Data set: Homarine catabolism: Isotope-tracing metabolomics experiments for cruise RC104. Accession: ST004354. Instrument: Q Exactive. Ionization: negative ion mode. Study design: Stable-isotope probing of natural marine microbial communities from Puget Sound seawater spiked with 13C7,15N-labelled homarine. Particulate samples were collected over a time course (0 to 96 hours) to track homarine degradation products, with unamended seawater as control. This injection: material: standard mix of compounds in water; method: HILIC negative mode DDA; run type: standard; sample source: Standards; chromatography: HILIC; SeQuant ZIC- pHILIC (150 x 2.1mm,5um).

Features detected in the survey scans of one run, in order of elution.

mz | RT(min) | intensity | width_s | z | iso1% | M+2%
137.0457 | 10.89 | 1.4e4 | 8 | - | - | -
228.0885 | 10.89 | 1.1e4 | 23 | - | - | -
120.0191 | 10.89 | 1.1e4 | 33 | - | - | -
142.0400 | 10.89 | 1.1e4 | 14 | - | - | -
262.9014 | 10.91 | 1.4e4 | 13 | - | - | -
211.0666 | 10.93 | 1.1e4 | 9 | - | - | -
94.9917 | 10.95 | 5.2e4 | 26 | - | - | -
176.0820 | 10.95 | 1.4e4 | 14 | - | - | -
157.0001 | 10.95 | 1.2e4 | 56 | - | - | -
158.0299 | 10.97 | 2.0e4 | 6 | - | - | -
61.0256 | 10.97 | 1.7e4 | 26 | - | - | -
248.9651 | 10.97 | 1.4e4 | 20 | - | - | -
61.0268 | 10.97 | 1.1e4 | 9 | - | - | -
273.9250 | 11.00 | 1.5e4 | 30 | - | - | -
100.9448 | 11.00 | 1.3e4 | 25 | - | - | -
157.0106 | 11.00 | 1.1e4 | 8 | - | - | -
274.9218 | 11.02 | 1.6e4 | 14 | - | - | -
201.0774 | 11.02 | 1.0e4 | 12 | - | - | -
263.9116 | 11.04 | 1.2e4 | 22 | - | - | -
239.9489 | 11.04 | 1.2e4 | 9 | - | - | -
120.9712 | 11.04 | 1.1e4 | 11 | - | - | -
115.0056 | 11.04 | 1.0e4 | 21 | - | - | -
212.0254 | 11.06 | 1.7e4 | 15 | - | - | -
198.0228 | 11.06 | 1.5e4 | 14 | - | - | -
261.9130 | 11.06 | 1.2e4 | 13 | - | - | -
66.0085 | 11.08 | 4.5e4 | 10 | - | - | -
94.9630 | 11.08 | 3.1e4 | 27 | - | - | -
76.9868 | 11.08 | 2.2e4 | 10 | - | - | -
220.9160 | 11.08 | 1.5e4 | 17 | - | - | -
161.0824 | 11.08 | 1.4e4 | 18 | - | - | -
118.0078 | 11.08 | 1.3e4 | 22 | - | - | -
84.0271 | 11.08 | 1.2e4 | 8 | - | - | -
204.0883 | 11.08 | 1.1e4 | 13 | - | - | -
84.0442 | 11.08 | 1.0e4 | 10 | - | - | -
155.9994 | 11.11 | 3.9e4 | 141 | - | - | -
253.9025 | 11.11 | 1.2e4 | 19 | - | - | -
296.8974 | 11.11 | 1.2e4 | 15 | - | - | -
240.9459 | 11.11 | 1.2e4 | 30 | - | - | -
114.9328 | 11.11 | 1.1e4 | 36 | - | - | -
265.9098 | 11.11 | 1.1e4 | 8 | - | - | -
61.0168 | 11.13 | 7.4e4 | 13 | - | - | -
94.9917 | 11.13 | 5.2e4 | 13 | - | - | -
216.0207 | 11.13 | 2.0e4 | 14 | - | - | -
117.0908 | 11.13 | 1.5e4 | 25 | - | - | -
314.8809 | 11.13 | 1.5e4 | 29 | - | - | -
136.9783 | 11.13 | 1.1e4 | 17 | - | - | -
231.9986 | 11.13 | 1.1e4 | 8 | - | - | -
171.0668 | 11.15 | 6.7e4 | 22 | - | - | -
61.0163 | 11.15 | 5.6e4 | 9 | - | - | -
212.8733 | 11.15 | 4.2e4 | 53 | - | - | -
211.9117 | 11.15 | 2.5e4 | 13 | - | - | -
129.0545 | 11.15 | 1.5e4 | 116 | - | - | -
232.9239 | 11.15 | 1.3e4 | 16 | - | - | -
298.9032 | 11.15 | 1.3e4 | 36 | - | - | -
116.0341 | 11.15 | 1.0e4 | 15 | - | - | -
61.0141 | 11.17 | 1.9e4 | 35 | - | - | -
288.9578 | 11.17 | 1.1e4 | 19 | - | - | -
162.0776 | 11.17 | 1.1e4 | 6 | - | - | -
212.1326 | 11.19 | 3.1e4 | 17 | - | - | -
356.8938 | 11.19 | 1.6e4 | 53 | - | - | -
272.0625 | 11.19 | 1.2e4 | 9 | - | - | -
300.9238 | 11.19 | 1.1e4 | 37 | - | - | -
214.9331 | 11.21 | 3.6e4 | 70 | - | - | -
274.9217 | 11.23 | 1.6e4 | 11 | - | - | -
121.0283 | 11.26 | 4.5e4 | 17 | - | - | -
248.9729 | 11.26 | 1.5e4 | 26 | - | - | -
134.9848 | 11.26 | 1.1e4 | 21 | - | - | -
159.0667 | 11.28 | 5.2e4 | 10 | - | - | -
90.0085 | 11.28 | 4.5e4 | 12 | - | - | -
175.0618 | 11.28 | 4.4e4 | 7 | - | - | -
115.0388 | 11.28 | 3.7e4 | 31 | - | - | -
93.0081 | 11.28 | 3.2e4 | 7 | - | - | -
119.0237 | 11.28 | 2.3e4 | 7 | - | - | -
156.0557 | 11.28 | 2.1e4 | 56 | - | - | -
139.0502 | 11.28 | 1.6e4 | 24 | - | - | -
200.0934 | 11.28 | 1.3e4 | 17 | - | - | -
171.0192 | 11.28 | 1.1e4 | 62 | - | - | -
162.0664 | 11.30 | 4.2e4 | 7 | - | - | -
147.0666 | 11.30 | 3.5e4 | 5 | - | - | -
146.0714 | 11.30 | 2.7e4 | 7 | - | - | -
161.0455 | 11.30 | 2.1e4 | 9 | - | - | -
135.0301 | 11.30 | 1.5e4 | 29 | - | - | -
158.0462 | 11.30 | 1.4e4 | 21 | - | - | -
61.0020 | 11.30 | 1.3e4 | 65 | - | - | -
125.8987 | 11.30 | 1.2e4 | 17 | - | - | -
92.9661 | 11.30 | 1.2e4 | 54 | - | - | -
183.0666 | 11.30 | 1.1e4 | 23 | - | - | -
121.0283 | 11.32 | 3.2e4 | 5 | - | - | -
326.0668 | 11.32 | 1.7e4 | 11 | - | - | -
119.0603 | 11.32 | 1.7e4 | 28 | - | - | -
274.0245 | 11.32 | 1.7e4 | 18 | - | - | -
298.0392 | 11.32 | 1.6e4 | 10 | - | - | -
218.0664 | 11.35 | 7.2e4 | 18 | - | - | -
143.0703 | 11.35 | 2.2e4 | 27 | - | - | -
61.0168 | 11.37 | 6.7e4 | 9 | - | - | -
258.0468 | 11.37 | 4.5e4 | 17 | - | - | -
310.1019 | 11.37 | 2.3e4 | 10 | - | - | -
316.0374 | 11.37 | 2.0e4 | 14 | - | - | -
215.0821 | 11.37 | 1.6e4 | 66 | - | - | -
310.0894 | 11.39 | 4.6e4 | 14 | - | - | -
240.0485 | 11.39 | 2.1e4 | 16 | - | - | -
332.0714 | 11.39 | 1.2e4 | 14 | - | - | -
192.9755 | 11.39 | 1.2e4 | 33 | - | - | -
116.0341 | 11.39 | 1.1e4 | 14 | - | - | -
192.9877 | 11.39 | 1.1e4 | 5 | - | - | -
170.0412 | 11.41 | 4.1e4 | 12 | - | - | -
228.0324 | 11.41 | 1.9e4 | 19 | - | - | -
226.0483 | 11.41 | 1.5e4 | 15 | - | - | -
94.9917 | 11.42 | 5.6e4 | 14 | - | - | -
197.0214 | 11.42 | 4.2e4 | 16 | - | - | -
237.0017 | 11.42 | 2.7e4 | 15 | - | - | -
114.9328 | 11.42 | 1.6e4 | 51 | - | - | -
154.0864 | 11.42 | 1.3e4 | 53 | - | - | -
157.0109 | 11.42 | 1.1e4 | 20 | - | - | -
256.0952 | 11.45 | 6.3e4 | 15 | - | - | -
211.2802 | 11.45 | 4.1e4 | 9 | - | - | -
194.9052 | 11.45 | 2.7e4 | 30 | - | - | -
235.9533 | 11.45 | 1.8e4 | 30 | - | - | -
101.0595 | 11.47 | 4.4e4 | 166 | - | - | -
239.1398 | 11.47 | 1.7e4 | 23 | - | - | -
154.9464 | 11.47 | 1.3e4 | 11 | - | - | -
186.0189 | 11.47 | 1.2e4 | 12 | - | - | -
89.0425 | 11.49 | 1.1e4 | 10 | - | - | -
131.0351 | 11.51 | 6.0e4 | 5 | - | - | -
165.0184 | 11.51 | 5.9e4 | 108 | - | - | -
121.0283 | 11.51 | 4.0e4 | 24 | - | - | -
102.0265 | 11.53 | 4.9e4 | 60 | - | - | -
157.0510 | 11.53 | 4.3e4 | 5 | - | - | -
93.0081 | 11.53 | 3.3e4 | 10 | - | - | -
133.0589 | 11.53 | 2.0e4 | 12 | - | - | -
241.9231 | 11.53 | 1.3e4 | 14 | - | - | -
61.0182 | 11.55 | 4.2e4 | 6 | - | - | -
211.9117 | 11.55 | 2.6e4 | 16 | - | - | -
193.9724 | 11.55 | 1.9e4 | 37 | - | - | -
76.9969 | 11.55 | 1.1e4 | 6 | - | - | -
119.0342 | 11.55 | 1.1e4 | 8 | - | - | -
61.0043 | 11.57 | 1.6e4 | 13 | - | - | -
221.1540 | 11.57 | 1.5e4 | 52 | - | - | -
377.1453 | 11.57 | 1.2e4 | 9 | - | - | -
263.9115 | 11.59 | 1.6e4 | 19 | - | - | -
125.8988 | 11.59 | 1.2e4 | 20 | - | - | -
150.9468 | 11.61 | 1.2e4 | 20 | - | - | -
208.9378 | 11.61 | 1.2e4 | 10 | - | - | -
250.9219 | 11.61 | 1.1e4 | 8 | - | - | -
131.0352 | 11.64 | 5.7e4 | 10 | - | - | -
192.9718 | 11.64 | 5.4e4 | 112 | - | - | -
191.9748 | 11.64 | 4.7e4 | 197 | - | - | -
107.0367 | 11.64 | 1.5e4 | 62 | - | - | -
273.9249 | 11.64 | 1.4e4 | 28 | - | - | -
120.0191 | 11.64 | 1.1e4 | 12 | - | - | -
211.2800 | 11.66 | 4.3e4 | 30 | - | - | -
61.0360 | 11.66 | 3.1e4 | 25 | - | - | -
211.9122 | 11.66 | 1.9e4 | 31 | - | - | -
300.9237 | 11.66 | 1.5e4 | 39 | - | - | -
61.0256 | 11.66 | 1.4e4 | 42 | - | - | -
92.9743 | 11.66 | 1.2e4 | 60 | - | - | -
262.9013 | 11.66 | 1.0e4 | 14 | - | - | -
134.9692 | 11.68 | 3.4e4 | 22 | - | - | -
185.0447 | 11.70 | 2.7e4 | 24 | - | - | -
141.0546 | 11.70 | 2.6e4 | 21 | - | - | -
290.9222 | 11.70 | 1.3e4 | 19 | - | - | -
97.0646 | 11.72 | 5.1e4 | 21 | - | - | -
111.0439 | 11.72 | 2.9e4 | 21 | - | - | -
131.0450 | 11.72 | 2.6e4 | 5 | - | - | -
229.0025 | 11.72 | 1.1e4 | 8 | - | - | -
137.0233 | 11.74 | 4.6e4 | 22 | - | - | -
213.0247 | 11.74 | 2.5e4 | 17 | - | - | -
155.0340 | 11.74 | 2.1e4 | 27 | - | - | -
160.0619 | 11.74 | 1.4e4 | 13 | - | - | -
167.0428 | 11.74 | 1.1e4 | 21 | - | - | -
100.0027 | 11.74 | 1.1e4 | 51 | - | - | -
68.0129 | 11.77 | 6.2e4 | 12 | - | - | -
127.0501 | 11.77 | 3.5e4 | 18 | - | - | -
61.9979 | 11.77 | 2.5e4 | 13 | - | - | -
274.9092 | 11.77 | 2.2e4 | 26 | - | - | -
104.0241 | 11.77 | 1.1e4 | 13 | - | - | -
78.9577 | 11.79 | 2.8e4 | 35 | - | - | -
128.0341 | 11.79 | 1.9e4 | 14 | - | - | -
243.0320 | 11.79 | 1.6e4 | 18 | - | - | -
69.0081 | 11.79 | 1.5e4 | 18 | - | - | -
225.0339 | 11.79 | 1.4e4 | 15 | - | - | -
99.0439 | 11.79 | 1.0e4 | 22 | - | - | -
185.0410 | 11.81 | 2.5e4 | 18 | - | - | -
201.0188 | 11.81 | 1.7e4 | 17 | - | - | -
259.0096 | 11.81 | 1.3e4 | 13 | - | - | -
131.0351 | 11.83 | 5.4e4 | 9 | - | - | -
121.0282 | 11.83 | 4.3e4 | 10 | - | - | -
253.9023 | 11.83 | 1.8e4 | 28 | - | - | -
139.0502 | 11.83 | 1.6e4 | 57 | - | - | -
134.9594 | 11.85 | 4.1e4 | 191 | - | - | -
168.0144 | 11.85 | 2.2e4 | 20 | - | - | -
116.0705 | 11.85 | 1.5e4 | 37 | - | - | -
154.9464 | 11.85 | 1.5e4 | 47 | - | - | -
150.9584 | 11.87 | 4.2e4 | 93 | - | - | -
221.9988 | 11.87 | 4.0e4 | 17 | - | - | -
383.0433 | 11.87 | 3.1e4 | 14 | - | - | -
263.0970 | 11.87 | 3.1e4 | 16 | - | - | -
118.0078 | 11.87 | 1.3e4 | 48 | - | - | -
139.9745 | 11.87 | 1.2e4 | 18 | - | - | -
98.0347 | 11.89 | 1.4e4 | 39 | - | - | -
113.0596 | 11.89 | 1.2e4 | 28 | - | - | -
199.1696 | 11.91 | 1.5e4 | 23 | - | - | -
116.0191 | 11.91 | 1.2e4 | 9 | - | - | -
143.0351 | 11.91 | 1.2e4 | 14 | - | - | -
61.0361 | 11.94 | 3.1e4 | 30 | - | - | -
343.0633 | 11.94 | 2.6e4 | 13 | - | - | -
122.9664 | 11.94 | 1.7e4 | 17 | - | - | -
199.9564 | 11.94 | 1.2e4 | 43 | - | - | -
270.0655 | 11.94 | 1.1e4 | 49 | - | - | -
95.0238 | 11.96 | 6.5e4 | 27 | - | - | -
65.9972 | 11.96 | 3.2e4 | 11 | - | - | -
171.0253 | 11.96 | 2.4e4 | 18 | - | - | -
152.0455 | 11.96 | 2.1e4 | 39 | - | - | -
161.0459 | 11.96 | 2.0e4 | 31 | - | - | -
132.0192 | 11.96 | 1.7e4 | 22 | - | - | -
229.0160 | 11.96 | 1.7e4 | 14 | - | - | -
130.0862 | 11.96 | 1.6e4 | 44 | - | - | -
211.0665 | 11.96 | 1.5e4 | 41 | - | - | -
191.0932 | 11.96 | 1.3e4 | 13 | - | - | -
186.0777 | 11.98 | 3.9e4 | 18 | - | - | -
121.0282 | 11.98 | 3.8e4 | 10 | - | - | -
113.0344 | 11.98 | 3.2e4 | 20 | - | - | -
363.0782 | 11.98 | 2.8e4 | 13 | - | - | -
61.0030 | 11.98 | 1.6e4 | 85 | - | - | -
125.8987 | 11.98 | 1.4e4 | 19 | - | - | -
216.0761 | 11.98 | 1.3e4 | 8 | - | - | -
204.0885 | 11.98 | 1.3e4 | 13 | - | - | -
61.0178 | 12.00 | 7.1e4 | 13 | - | - | -
66.0085 | 12.00 | 4.3e4 | 18 | - | - | -
108.0191 | 12.00 | 4.1e4 | 14 | - | - | -
211.9129 | 12.00 | 3.0e4 | 22 | - | - | -
138.0298 | 12.00 | 2.0e4 | 20 | - | - | -
363.0908 | 12.00 | 1.8e4 | 9 | - | - | -
225.0887 | 12.00 | 1.3e4 | 17 | - | - | -
131.0351 | 12.03 | 7.5e4 | 8 | - | - | -
94.0285 | 12.03 | 2.1e4 | 34 | - | - | -
212.1233 | 12.03 | 1.6e4 | 56 | - | - | -
110.0235 | 12.03 | 1.6e4 | 60 | - | - | -
187.0030 | 12.03 | 1.2e4 | 14 | - | - | -
117.0193 | 12.03 | 1.1e4 | 31 | - | - | -
157.0510 | 12.05 | 7.2e4 | 22 | - | - | -
159.0666 | 12.05 | 6.4e4 | 17 | - | - | -
162.0663 | 12.05 | 5.0e4 | 17 | - | - | -
147.0665 | 12.05 | 4.9e4 | 18 | - | - | -
90.0085 | 12.05 | 4.3e4 | 9 | - | - | -
94.9629 | 12.05 | 4.1e4 | 40 | - | - | -
144.0557 | 12.05 | 3.8e4 | 22 | - | - | -
116.0242 | 12.05 | 2.9e4 | 23 | - | - | -
133.0396 | 12.05 | 2.4e4 | 21 | - | - | -
216.0884 | 12.05 | 2.3e4 | 14 | - | - | -
164.0819 | 12.05 | 1.7e4 | 22 | - | - | -
184.0621 | 12.05 | 1.6e4 | 24 | - | - | -
185.0825 | 12.05 | 1.6e4 | 44 | - | - | -
95.0601 | 12.05 | 1.6e4 | 35 | - | - | -
183.0669 | 12.05 | 1.6e4 | 9 | - | - | -
89.0132 | 12.05 | 1.5e4 | 27 | - | - | -
158.0714 | 12.05 | 1.5e4 | 24 | - | - | -
194.9693 | 12.05 | 1.3e4 | 18 | - | - | -
92.0322 | 12.05 | 1.2e4 | 21 | - | - | -
201.0773 | 12.05 | 1.2e4 | 23 | - | - | -
115.0290 | 12.05 | 1.1e4 | 10 | - | - | -
96.9761 | 12.07 | 6.9e4 | 20 | - | - | -
157.9968 | 12.07 | 1.2e4 | 41 | - | - | -
267.9025 | 12.07 | 1.2e4 | 19 | - | - | -
288.9579 | 12.07 | 1.2e4 | 26 | - | - | -
147.0294 | 12.07 | 1.1e4 | 26 | - | - | -
188.9819 | 12.09 | 1.7e4 | 16 | - | - | -
322.9181 | 12.09 | 1.5e4 | 34 | - | - | -
160.9020 | 12.09 | 1.4e4 | 6 | - | - | -
61.0051 | 12.09 | 1.4e4 | 13 | - | - | -
167.0253 | 12.09 | 1.1e4 | 10 | - | - | -
61.0167 | 12.11 | 7.0e4 | 5 | - | - | -
211.2799 | 12.11 | 4.0e4 | 15 | - | - | -
212.9274 | 12.11 | 1.2e4 | 15 | - | - | -
157.0001 | 12.11 | 1.1e4 | 10 | - | - | -
254.9127 | 12.11 | 1.1e4 | 13 | - | - | -
131.0351 | 12.13 | 6.9e4 | 6 | - | - | -
206.0084 | 12.13 | 4.5e4 | 15 | - | - | -
246.0014 | 12.13 | 1.7e4 | 14 | - | - | -
221.9861 | 12.13 | 1.7e4 | 10 | - | - | -
161.0823 | 12.13 | 1.7e4 | 75 | - | - | -
188.0103 | 12.13 | 1.5e4 | 14 | - | - | -
279.9770 | 12.13 | 1.2e4 | 11 | - | - | -
136.9783 | 12.13 | 1.1e4 | 56 | - | - | -
112.9980 | 12.13 | 1.1e4 | 26 | - | - | -
101.0595 | 12.15 | 4.3e4 | 31 | - | - | -
263.9994 | 12.15 | 2.8e4 | 9 | - | - | -
263.9116 | 12.15 | 1.8e4 | 18 | - | - | -
174.0664 | 12.15 | 1.5e4 | 22 | - | - | -
112.0391 | 12.15 | 1.3e4 | 23 | - | - | -
340.9162 | 12.15 | 1.3e4 | 35 | - | - | -
248.9730 | 12.15 | 1.1e4 | 9 | - | - | -
84.0190 | 12.15 | 1.1e4 | 19 | - | - | -
107.9329 | 12.18 | 2.1e4 | 57 | - | - | -
262.9014 | 12.18 | 1.8e4 | 14 | - | - | -
212.0256 | 12.18 | 1.6e4 | 52 | - | - | -
61.0359 | 12.20 | 3.1e4 | 26 | - | - | -
107.0238 | 12.22 | 6.2e4 | 9 | - | - | -
147.0666 | 12.22 | 5.0e4 | 8 | - | - | -
189.0774 | 12.22 | 4.5e4 | 25 | - | - | -
177.0773 | 12.22 | 3.7e4 | 8 | - | - | -
172.0620 | 12.22 | 3.0e4 | 12 | - | - | -
135.0552 | 12.22 | 2.9e4 | 24 | - | - | -
119.0239 | 12.22 | 2.7e4 | 18 | - | - | -
108.0384 | 12.22 | 2.5e4 | 5 | - | - | -
161.0458 | 12.22 | 2.0e4 | 21 | - | - | -
191.0567 | 12.22 | 1.5e4 | 10 | - | - | -
142.0400 | 12.22 | 1.4e4 | 27 | - | - | -
122.9663 | 12.22 | 1.3e4 | 41 | - | - | -
328.0459 | 12.22 | 1.2e4 | 5 | - | - | -
322.9182 | 12.22 | 1.1e4 | 7 | - | - | -
154.0864 | 12.22 | 1.1e4 | 41 | - | - | -
76.9967 | 12.22 | 1.1e4 | 39 | - | - | -
121.0395 | 12.24 | 3.4e4 | 8 | - | - | -
165.0772 | 12.24 | 1.5e4 | 9 | - | - | -
152.5336 | 12.24 | 1.1e4 | 13 | - | - | -
112.0503 | 12.24 | 1.1e4 | 8 | - | - | -
104.0340 | 12.26 | 6.1e4 | 19 | - | - | -
144.0142 | 12.26 | 3.7e4 | 17 | - | - | -
164.0456 | 12.26 | 1.4e4 | 29 | - | - | -
217.9826 | 12.26 | 1.2e4 | 12 | - | - | -
121.0031 | 12.26 | 1.1e4 | 42 | - | - | -
74.0234 | 12.29 | 3.9e4 | 23 | - | - | -
121.0283 | 12.29 | 3.7e4 | 35 | - | - | -
245.9135 | 12.29 | 1.8e4 | 53 | - | - | -
290.9221 | 12.29 | 1.7e4 | 12 | - | - | -
143.0451 | 12.29 | 1.3e4 | 23 | - | - | -
253.9023 | 12.31 | 1.7e4 | 16 | - | - | -
202.0050 | 12.31 | 1.5e4 | 13 | - | - | -
300.9237 | 12.31 | 1.2e4 | 18 | - | - | -
190.9512 | 12.31 | 1.1e4 | 20 | - | - | -
187.9299 | 12.31 | 1.0e4 | 30 | - | - | -
105.9347 | 12.33 | 4.5e4 | 107 | - | - | -
211.9114 | 12.33 | 2.1e4 | 40 | - | - | -
202.0034 | 12.33 | 1.9e4 | 26 | - | - | -
259.9935 | 12.33 | 1.5e4 | 6 | - | - | -
92.9277 | 12.33 | 1.0e4 | 22 | - | - | -
96.9761 | 12.35 | 5.1e4 | 78 | - | - | -
128.0341 | 12.35 | 4.9e4 | 15 | - | - | -
186.0250 | 12.35 | 4.3e4 | 14 | - | - | -
190.9179 | 12.35 | 3.4e4 | 56 | - | - | -
244.0160 | 12.35 | 2.3e4 | 12 | - | - | -
159.9918 | 12.35 | 1.7e4 | 11 | - | - | -
226.0178 | 12.35 | 1.4e4 | 9 | - | - | -
168.0269 | 12.37 | 2.1e4 | 12 | - | - | -
176.0253 | 12.39 | 4.1e4 | 19 | - | - | -
212.1322 | 12.39 | 3.2e4 | 22 | - | - | -
88.0027 | 12.39 | 1.5e4 | 22 | - | - | -
375.0287 | 12.39 | 1.4e4 | 18 | - | - | -
218.0665 | 12.39 | 1.3e4 | 15 | - | - | -
229.9151 | 12.39 | 1.0e4 | 16 | - | - | -
138.0185 | 12.41 | 2.2e4 | 107 | - | - | -
135.9815 | 12.41 | 2.1e4 | 15 | - | - | -
147.0481 | 12.41 | 2.0e4 | 16 | - | - | -
184.0067 | 12.41 | 1.7e4 | 111 | - | - | -
185.0448 | 12.41 | 1.5e4 | 22 | - | - | -
129.9585 | 12.41 | 1.5e4 | 21 | - | - | -
254.9125 | 12.41 | 1.1e4 | 10 | - | - | -
150.9584 | 12.43 | 3.9e4 | 36 | - | - | -
141.0546 | 12.43 | 1.2e4 | 15 | - | - | -
270.0656 | 12.45 | 1.7e4 | 41 | - | - | -
120.0191 | 12.45 | 1.6e4 | 13 | - | - | -
135.0346 | 12.45 | 1.3e4 | 23 | - | - | -
232.9642 | 12.45 | 1.1e4 | 13 | - | - | -
145.0509 | 12.48 | 7.5e4 | 5 | - | - | -
306.8996 | 12.48 | 1.5e4 | 25 | - | - | -
266.0284 | 12.48 | 1.4e4 | 12 | - | - | -
116.0340 | 12.48 | 1.4e4 | 24 | - | - | -
78.9577 | 12.50 | 5.0e4 | 16 | - | - | -
117.9274 | 12.50 | 2.2e4 | 17 | - | - | -
95.9605 | 12.50 | 2.0e4 | 12 | - | - | -
136.9484 | 12.50 | 2.0e4 | 14 | - | - | -
222.0379 | 12.50 | 1.6e4 | 8 | - | - | -
220.9160 | 12.50 | 1.5e4 | 23 | - | - | -
152.0108 | 12.52 | 1.5e4 | 13 | - | - | -
100.9448 | 12.52 | 1.3e4 | 23 | - | - | -
180.9749 | 12.54 | 1.6e4 | 7 | - | - | -
160.9020 | 12.54 | 1.3e4 | 30 | - | - | -
125.8986 | 12.54 | 1.0e4 | 16 | - | - | -
122.9840 | 12.56 | 2.0e4 | 16 | - | - | -
172.0089 | 12.56 | 1.9e4 | 11 | - | - | -
200.9530 | 12.56 | 1.6e4 | 38 | - | - | -
114.9850 | 12.59 | 1.5e4 | 15 | - | - | -
250.9220 | 12.59 | 1.3e4 | 16 | - | - | -
145.0509 | 12.61 | 6.8e4 | 5 | - | - | -
99.9245 | 12.61 | 5.6e4 | 197 | - | - | -
61.1152 | 12.61 | 2.4e4 | 11 | - | - | -
61.0263 | 12.61 | 1.4e4 | 16 | - | - | -
114.9328 | 12.61 | 1.1e4 | 19 | - | - | -
174.9735 | 12.63 | 3.3e4 | 54 | - | - | -
154.0112 | 12.63 | 1.5e4 | 12 | - | - | -
173.0460 | 12.63 | 1.3e4 | 22 | - | - | -
172.0093 | 12.65 | 4.3e4 | 12 | - | - | -
273.9249 | 12.65 | 1.8e4 | 22 | - | - | -
191.0932 | 12.65 | 1.3e4 | 16 | - | - | -
174.0776 | 12.65 | 1.0e4 | 11 | - | - | -
187.9869 | 12.67 | 2.2e4 | 8 | - | - | -
80.9734 | 12.67 | 1.7e4 | 17 | - | - | -
141.0003 | 12.69 | 6.1e4 | 16 | - | - | -
174.9402 | 12.69 | 4.3e4 | 161 | - | - | -
